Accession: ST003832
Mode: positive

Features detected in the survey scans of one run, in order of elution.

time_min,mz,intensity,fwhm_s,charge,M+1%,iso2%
8.53,233.026,2.5e5,9,-,-,-
8.53,180.050,2.3e5,9,-,-,-
8.53,164.055,2.2e5,9,-,-,-
8.53,248.016,2.2e5,10,-,-,-
8.53,329.006,2.1e5,10,-,-,-
8.53,111.008,1.8e5,12,-,-,-
8.53,129.102,1.8e5,92,-,-,-
8.53,347.058,1.4e5,15,-,-,-
8.53,276.071,1.4e5,28,-,-,-
8.53,342.119,1.3e5,10,-,-,-
8.53,298.076,1.3e5,19,-,-,-
8.53,79.006,1.3e5,7,-,-,-
8.53,79.450,1.2e5,6,-,-,-
8.53,252.071,1.2e5,4,-,-,-
8.53,273.069,1.2e5,9,-,-,-
8.53,128.143,1.2e5,22,-,-,-
8.53,203.053,1.1e5,6,-,-,-
8.53,250.051,1.1e5,19,-,-,-
8.53,314.107,1.1e5,6,-,-,-
8.53,301.052,1.1e5,9,-,-,-
8.53,215.035,1.0e5,10,-,-,-
8.53,231.061,9.9e4,9,-,-,-
8.53,420.074,9.3e4,12,-,-,-
8.53,200.055,8.2e4,18,-,-,-
8.53,365.123,7.7e4,15,-,-,-
8.53,79.672,7.4e4,6,-,-,-
8.53,129.077,6.2e4,40,-,-,-
8.53,201.016,6.0e4,10,-,-,-
8.55,290.055,4.5e5,10,-,-,-
8.55,179.040,4.2e5,13,-,-,-
8.55,128.034,4.0e5,10,-,-,-
8.55,175.024,3.8e5,9,-,-,-
8.55,278.086,3.6e5,25,-,-,-
8.55,178.035,3.1e5,28,-,-,-
8.55,157.013,2.9e5,9,-,-,-
8.55,400.125,2.9e5,27,-,-,-
8.55,194.085,2.8e5,31,-,-,-
8.55,130.050,2.8e5,31,-,-,-
8.55,275.134,2.7e5,16,-,-,-
8.55,314.084,2.7e5,12,-,-,-
8.55,450.047,2.3e5,10,-,-,-
8.55,261.060,2.3e5,25,-,-,-
8.55,294.081,1.9e5,30,-,-,-
8.55,329.118,1.9e5,10,-,-,-
8.55,605.061,1.8e5,9,-,-,-
8.55,293.084,1.7e5,12,-,-,-
8.55,284.294,1.7e5,25,-,-,-
8.55,613.151,1.7e5,18,-,-,-
8.55,293.097,1.6e5,21,-,-,-
8.55,350.101,1.6e5,7,-,-,-
8.55,307.065,1.5e5,10,-,-,-
8.55,415.120,1.4e5,7,-,-,-
8.55,342.102,1.4e5,12,-,-,-
8.55,189.050,1.4e5,12,-,-,-
8.55,118.050,1.4e5,12,-,-,-
8.55,331.076,1.3e5,10,-,-,-
8.55,250.988,1.3e5,15,-,-,-
8.55,398.092,1.3e5,12,-,-,-
8.55,364.068,1.2e5,7,-,-,-
8.55,245.046,1.2e5,7,-,-,-
8.55,228.090,1.2e5,12,-,-,-
8.55,359.038,1.1e5,10,-,-,-
8.55,236.076,1.1e5,18,-,-,-
8.55,607.059,1.0e5,10,-,-,-
8.55,618.107,1.0e5,7,-,-,-
8.55,147.076,1.0e5,27,-,-,-
8.55,130.061,1.0e5,16,-,-,-
8.55,262.999,9.8e4,12,-,-,-
8.55,486.064,9.4e4,7,-,-,-
8.55,761.585,8.8e4,29,-,-,-
8.55,235.080,8.3e4,28,-,-,-
8.55,218.113,8.2e4,10,-,-,-
8.55,339.103,7.4e4,29,-,-,-
8.55,105.074,7.3e4,37,-,-,-
8.55,405.135,6.9e4,13,-,-,-
8.55,138.055,6.4e4,44,-,-,-
8.58,177.043,4.7e5,12,-,-,-
8.58,391.052,4.1e5,12,-,-,-
8.58,410.109,4.0e5,12,-,-,-
8.58,180.087,3.9e5,28,-,-,-
8.58,442.059,3.3e5,12,-,-,-
8.58,393.049,3.2e5,13,-,-,-
8.58,287.043,2.9e5,12,-,-,-
8.58,503.050,2.9e5,10,-,-,-
8.58,660.062,2.5e5,12,-,-,-
8.58,165.080,2.5e5,10,-,-,-
8.58,721.054,2.4e5,13,-,-,-
8.58,395.046,2.3e5,10,-,-,-
8.58,79.229,2.1e5,9,-,-,-
8.58,327.103,2.1e5,7,-,-,-
8.58,495.062,1.9e5,10,-,-,-
8.58,662.060,1.8e5,7,-,-,-
8.58,213.094,1.7e5,27,-,-,-
8.58,181.037,1.6e5,12,-,-,-
8.58,104.103,1.6e5,16,-,-,-
8.58,344.041,1.5e5,13,-,-,-
8.58,656.068,1.4e5,10,-,-,-
8.58,603.065,1.4e5,7,-,-,-
8.58,264.088,1.4e5,10,-,-,-
8.58,609.056,1.3e5,9,-,-,-
8.58,144.066,1.2e5,27,-,-,-
8.58,127.080,1.2e5,6,-,-,-
8.58,159.040,1.2e5,9,-,-,-
8.58,270.022,1.2e5,13,-,-,-
8.58,165.031,1.2e5,13,-,-,-
8.58,124.079,1.1e5,7,-,-,-
8.58,550.062,9.6e4,10,-,-,-
8.58,310.123,9.5e4,9,-,-,-
8.58,104.079,9.2e4,15,-,-,-
8.58,233.113,8.8e4,25,-,-,-
8.58,113.034,8.6e4,13,-,-,-
8.58,230.113,7.7e4,16,-,-,-
8.58,332.113,7.2e4,10,-,-,-
8.58,395.110,6.4e4,10,-,-,-
8.58,138.091,5.7e4,72,-,-,-
8.58,313.175,5.7e4,47,-,-,-
8.60,248.040,4.5e5,9,-,-,-
8.60,285.046,3.8e5,13,-,-,-
8.60,366.119,3.3e5,18,-,-,-
8.60,283.049,2.7e5,13,-,-,-
8.60,328.113,2.3e5,12,-,-,-
8.60,153.090,2.1e5,16,-,-,-
8.60,658.065,1.9e5,10,-,-,-
8.60,88.112,1.7e5,18,-,-,-
8.60,552.058,1.6e5,9,-,-,-
8.60,389.055,1.5e5,13,-,-,-
8.60,409.113,1.3e5,10,-,-,-
8.60,82.052,1.0e5,6,-,-,-
8.60,289.040,1.0e5,10,-,-,-
8.60,144.048,1.0e5,31,-,-,-
8.60,121.063,1.0e5,7,-,-,-
8.60,317.181,8.6e4,10,-,-,-
8.60,212.175,8.4e4,22,-,-,-
8.63,410.073,3.6e5,15,-,-,-
8.63,292.102,3.6e5,21,-,-,-
8.63,349.116,3.3e5,19,-,-,-
8.63,311.108,3.3e5,9,-,-,-
8.63,157.074,3.1e5,10,-,-,-
8.63,84.044,2.5e5,12,-,-,-
8.63,276.195,2.1e5,61,-,-,-
8.63,375.198,2.1e5,13,-,-,-
8.63,382.133,2.0e5,13,-,-,-
8.63,167.092,1.7e5,9,-,-,-
8.63,104.110,1.6e5,18,-,-,-
8.63,316.118,1.4e5,9,-,-,-
8.63,305.097,1.4e5,25,-,-,-
8.63,139.050,1.3e5,12,-,-,-
8.63,161.092,1.3e5,10,-,-,-
8.63,117.076,1.1e5,7,-,-,-
8.63,256.984,1.0e5,12,-,-,-
8.63,104.135,1.0e5,13,-,-,-
8.63,251.095,9.8e4,15,-,-,-
8.63,87.052,9.2e4,7,-,-,-
8.63,664.055,8.6e4,10,-,-,-
8.63,155.087,7.5e4,16,-,-,-
8.63,154.050,7.1e4,18,-,-,-
8.65,117.113,3.6e5,15,-,-,-
8.65,402.132,3.1e5,16,-,-,-
8.65,146.165,3.0e5,41,-,-,-
8.65,343.153,2.5e5,18,-,-,-
8.65,412.116,2.5e5,7,-,-,-
8.65,167.045,2.2e5,18,-,-,-
8.65,323.108,1.3e5,21,-,-,-
8.65,394.133,1.3e5,10,-,-,-
8.65,376.175,1.3e5,10,-,-,-
8.65,213.048,9.9e4,13,-,-,-
8.65,409.076,8.7e4,12,-,-,-
8.65,292.113,8.0e4,10,-,-,-
8.65,174.998,6.7e4,21,-,-,-
8.65,152.047,6.3e4,15,-,-,-
8.65,71.072,6.3e4,18,-,-,-
8.68,259.108,4.6e5,18,-,-,-
8.68,258.003,2.2e5,9,-,-,-
8.68,187.070,1.9e5,9,-,-,-
8.68,122.071,1.4e5,30,-,-,-
8.68,261.117,1.3e5,18,-,-,-
8.68,322.124,1.1e5,15,-,-,-
8.68,178.059,1.1e5,10,-,-,-
8.68,165.033,8.7e4,16,-,-,-
8.68,241.154,7.1e4,13,-,-,-
8.70,225.048,3.7e5,19,-,-,-
8.70,135.096,2.5e5,12,-,-,-
8.70,178.159,7.6e4,7,-,-,-
8.70,231.124,5.3e4,16,-,-,-
8.72,150.128,8.8e4,33,-,-,-
8.72,366.131,8.4e4,18,-,-,-
8.72,182.033,5.8e4,24,-,-,-
8.72,258.550,5.4e4,13,-,-,-
8.72,469.197,4.9e4,12,-,-,-
8.72,257.673,4.9e4,13,-,-,-
8.75,380.111,3.5e5,18,1,18,-
8.75,98.984,1.8e5,7,-,-,-
8.75,71.073,1.4e5,13,-,-,-
8.75,311.116,1.2e5,16,-,-,-
8.75,166.062,1.0e5,7,-,-,-
8.75,217.107,7.3e4,12,-,-,-
8.75,402.093,5.3e4,10,-,-,-
8.77,86.096,2.1e5,15,-,-,-
8.77,284.106,1.3e5,12,-,-,-
8.77,296.065,1.0e5,15,-,-,-
